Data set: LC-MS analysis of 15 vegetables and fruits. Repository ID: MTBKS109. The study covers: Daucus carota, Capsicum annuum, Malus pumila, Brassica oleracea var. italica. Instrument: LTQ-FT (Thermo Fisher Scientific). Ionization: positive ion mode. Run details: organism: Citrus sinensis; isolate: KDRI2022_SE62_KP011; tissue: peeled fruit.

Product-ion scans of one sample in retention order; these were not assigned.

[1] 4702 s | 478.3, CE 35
mass/charge  INTENSITY
460.2  4
337.2  100

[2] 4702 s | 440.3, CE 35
mass/charge  INTENSITY
423.3  7
422.2  100
412.1  4
409.7  3
396.6  2
363.2  2
359.7  3
334.3  3
299.3  57
162.3  5

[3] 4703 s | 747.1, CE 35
mass/charge  INTENSITY
729.5  81
728.2  57
690.3  70
687.2  80
686.6  100
685.5  54
576.3  48
398.5  45
308.5  58
261.2  41

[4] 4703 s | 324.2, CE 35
mass/charge  INTENSITY
268.1  100
212.1  3

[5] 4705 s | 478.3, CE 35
mass/charge  INTENSITY
460.3  4
337.3  100

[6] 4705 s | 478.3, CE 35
mass/charge  INTENSITY
461.2  4
460.3  5
338.3  100
337.3  97

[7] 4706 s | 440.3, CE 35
mass/charge  INTENSITY
422.3  100
411.2  2
404.4  3
319.8  2
299.3  90
256.5  3
193.1  2

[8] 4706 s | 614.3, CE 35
mass/charge  INTENSITY
597.3  53
596.7  32
596.0  100
572.2  26
568.0  25
553.1  27
441.2  21
398.0  20
381.0  19
371.9  19

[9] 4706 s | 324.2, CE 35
mass/charge  INTENSITY
268.1  100
212.0  3

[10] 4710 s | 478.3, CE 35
mass/charge  INTENSITY
461.3  7
338.3  100
337.4  25

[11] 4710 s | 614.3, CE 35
mass/charge  INTENSITY
605.8  32
597.4  100
596.4  61
583.3  47
577.5  41
555.2  76
541.2  29
473.1  31
471.6  39
470.9  29

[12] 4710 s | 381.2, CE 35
mass/charge  INTENSITY
364.4  8
363.2  100
340.1  2
335.2  5
323.3  2
308.4  4
265.1  2
223.0  2
